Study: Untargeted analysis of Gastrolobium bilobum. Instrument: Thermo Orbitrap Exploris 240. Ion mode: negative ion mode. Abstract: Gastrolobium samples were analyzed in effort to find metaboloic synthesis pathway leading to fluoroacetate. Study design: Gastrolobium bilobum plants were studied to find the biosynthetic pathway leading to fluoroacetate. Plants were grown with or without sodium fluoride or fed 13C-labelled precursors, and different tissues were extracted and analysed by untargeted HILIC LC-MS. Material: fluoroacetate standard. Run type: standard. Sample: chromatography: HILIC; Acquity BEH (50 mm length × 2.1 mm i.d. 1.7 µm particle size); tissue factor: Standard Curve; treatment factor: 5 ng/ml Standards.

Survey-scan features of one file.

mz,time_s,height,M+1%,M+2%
386.859,200,3.6e4,-,-
392.895,200,3.2e4,-,-
254.926,200,4.1e4,-,-
259.919,200,3.1e4,-,-
178.815,200,2.8e4,-,-
342.878,201,3.3e4,-,-
227.058,201,5.1e4,-,-
401.852,201,3.9e4,-,-
181.947,201,2.7e4,-,-
203.075,201,2.3e4,-,-
374.833,201,3.1e4,-,-
264.934,201,4.0e4,-,-
332.922,201,3.9e4,-,-
384.862,201,1.1e5,-,-
411.881,201,7.8e4,-,-
194.924,201,2.7e4,-,-
63.993,201,2.6e4,-,-
316.948,202,2.5e5,-,-
66.010,202,9.2e4,-,-
82.029,202,3.8e4,-,-
144.992,202,3.2e4,-,-
148.970,202,2.8e4,-,-
174.002,202,6.7e4,-,-
238.870,202,4.0e4,-,-
138.907,202,2.3e4,-,-
247.960,202,1.0e5,-,-
158.847,202,2.7e4,-,-
112.015,202,2.4e4,-,-
520.910,202,3.0e4,-,-
134.035,202,3.4e4,-,-
90.028,203,2.8e4,-,-
114.990,203,2.6e4,-,-
384.935,203,1.2e5,-,-
230.766,203,2.4e4,-,-
240.929,203,5.1e4,-,-
142.897,203,3.0e4,-,-
469.913,203,2.5e4,-,-
234.762,203,2.8e4,-,-
161.885,203,2.5e4,-,-
218.964,203,4.6e4,-,-
250.884,203,2.4e4,-,-
452.923,203,5.7e4,-,-
479.868,203,3.2e4,-,-
333.865,203,2.3e4,-,-
200.986,204,2.7e4,-,-
330.899,204,2.3e4,-,-
400.909,204,2.7e4,-,-
181.947,204,3.3e4,-,-
404.846,204,2.8e4,-,-
177.092,204,2.8e4,-,-
306.919,204,1.1e5,-,-
157.872,204,7.8e4,-,-
308.916,205,3.2e4,-,-
226.801,205,3.9e4,-,-
199.007,205,2.6e4,-,-
374.907,205,5.6e4,-,-
172.958,205,4.7e4,-,-
401.925,205,5.5e4,-,-
114.990,205,2.7e4,-,-
479.868,205,2.5e4,-,-
135.043,206,4.0e4,-,-
210.969,206,3.9e4,-,-
94.925,206,2.8e4,-,-
68.996,206,9.1e4,-,-
234.762,206,2.6e4,-,-
242.873,206,2.3e4,-,-
163.929,206,2.7e4,-,-
142.982,206,3.9e4,-,-
333.865,206,2.4e4,-,-
289.890,206,2.3e4,-,-
104.954,206,6.2e4,-,-
96.020,206,4.3e4,-,-
160.038,206,3.3e4,-,-
188.888,206,3.0e4,-,-
63.993,206,2.4e4,-,-
308.916,206,4.7e4,-,-
530.867,206,2.4e4,-,-
234.872,207,4.0e4,-,-
178.815,207,2.8e4,-,-
469.913,207,2.5e4,-,-
68.996,207,7.5e4,-,-
102.957,207,1.7e5,-,-
210.931,207,3.3e4,-,-
223.908,207,3.2e4,-,-
199.007,207,3.1e4,-,-
391.897,207,3.1e4,-,-
298.887,207,2.4e4,-,-
238.932,207,1.1e5,-,-
442.894,207,3.1e4,-,-
114.990,207,2.4e4,-,-
164.836,207,1.2e5,-,-
229.001,207,3.0e4,-,-
184.993,207,2.4e4,-,-
333.938,208,1.1e5,-,-
203.074,208,2.8e4,-,-
265.951,208,1.0e5,-,-
237.949,208,2.9e4,-,-
134.035,208,2.7e4,-,-
235.954,208,5.7e4,-,-
94.925,208,2.8e4,-,-
325.906,208,3.4e4,-,-
208.935,208,7.0e4,-,-
170.944,208,5.1e4,-,-
464.879,208,2.3e4,-,-
68.002,208,1.1e5,-,-
191.855,208,4.1e4,-,-
229.002,208,3.0e4,-,-
118.016,208,2.9e4,-,-
147.963,208,2.4e4,-,-
121.039,208,3.8e4,-,-
119.947,209,1.9e5,-,-
323.909,209,5.9e4,-,-
228.987,209,2.7e4,-,-
350.928,209,4.5e4,-,-
102.949,209,2.8e4,-,-
330.899,209,2.4e4,-,-
172.831,209,4.2e4,-,-
236.831,209,2.9e4,-,-
159.894,209,2.6e4,-,-
145.039,209,3.1e4,-,-
144.992,209,3.0e4,-,-
163.986,209,2.8e4,-,-
170.833,209,5.9e4,-,-
224.909,209,3.6e4,-,-
286.951,209,3.2e4,-,-
157.012,210,4.6e4,-,-
144.977,210,3.7e4,-,-
94.925,210,3.7e4,-,-
296.891,210,3.3e4,-,-
98.972,210,2.5e4,-,-
68.996,210,1.1e5,-,-
227.053,210,3.3e4,-,-
271.166,210,3.1e4,-,-
313.881,210,2.8e4,-,-
237.949,210,3.2e4,-,-
184.984,210,4.1e4,-,-
148.970,210,3.6e4,-,-
231.924,210,2.9e4,-,-
121.039,210,2.5e4,-,-
88.004,210,3.8e4,-,-
216.876,210,2.5e4,-,-
162.893,211,3.5e4,-,-
163.929,211,2.4e4,-,-
181.947,211,2.5e4,-,-
273.891,211,3.1e4,-,-
227.059,211,4.7e4,-,-
187.889,211,2.9e4,-,-
165.894,211,2.4e4,-,-
175.981,211,2.7e4,-,-
240.871,211,4.8e4,-,-
168.836,211,4.3e4,-,-
96.020,212,4.3e4,-,-
157.931,212,2.7e4,-,-
134.035,212,2.7e4,-,-
317.112,212,2.7e4,-,-
357.878,212,2.6e4,-,-
200.986,212,2.5e4,-,-
130.992,212,2.3e4,-,-
403.852,212,2.4e4,-,-
194.906,212,1.3e5,-,-
316.739,212,5.2e4,-,-
126.905,212,5.1e4,-,-
63.993,212,3.1e4,-,-
252.903,212,2.7e4,-,-
68.014,212,2.7e4,-,-
242.873,212,2.4e4,-,-
184.890,212,2.3e4,-,-
57.976,212,6.2e4,-,-
195.906,212,2.7e4,-,-
163.986,212,2.6e4,-,-
121.039,212,2.5e4,-,-
160.038,212,3.4e4,-,-
82.029,212,3.1e4,-,-
114.990,212,2.6e4,-,-
121.944,212,8.3e4,-,-
227.054,212,4.1e4,-,-
282.941,212,3.7e4,-,-
265.851,212,3.0e4,-,-
135.971,212,2.5e4,-,-
145.927,212,2.5e4,-,-
171.947,213,1.1e5,-,-
128.960,213,4.9e4,-,-
255.922,213,4.7e4,-,-
396.891,213,4.3e4,-,-
196.902,213,2.9e4,-,-
241.899,213,2.5e4,-,-
398.886,213,2.4e4,-,-
330.899,213,4.5e4,-,-
190.888,213,3.7e4,-,-
250.887,213,3.3e4,-,-
119.908,213,3.2e4,-,-
289.902,213,2.6e4,-,-
92.928,213,5.0e4,-,-
203.075,213,2.3e4,-,-
328.904,213,9.0e4,-,-
264.935,213,2.7e4,-,-
217.119,213,2.5e4,-,-
317.112,213,2.9e4,-,-
273.891,214,2.6e4,-,-
383.190,214,2.5e4,-,-
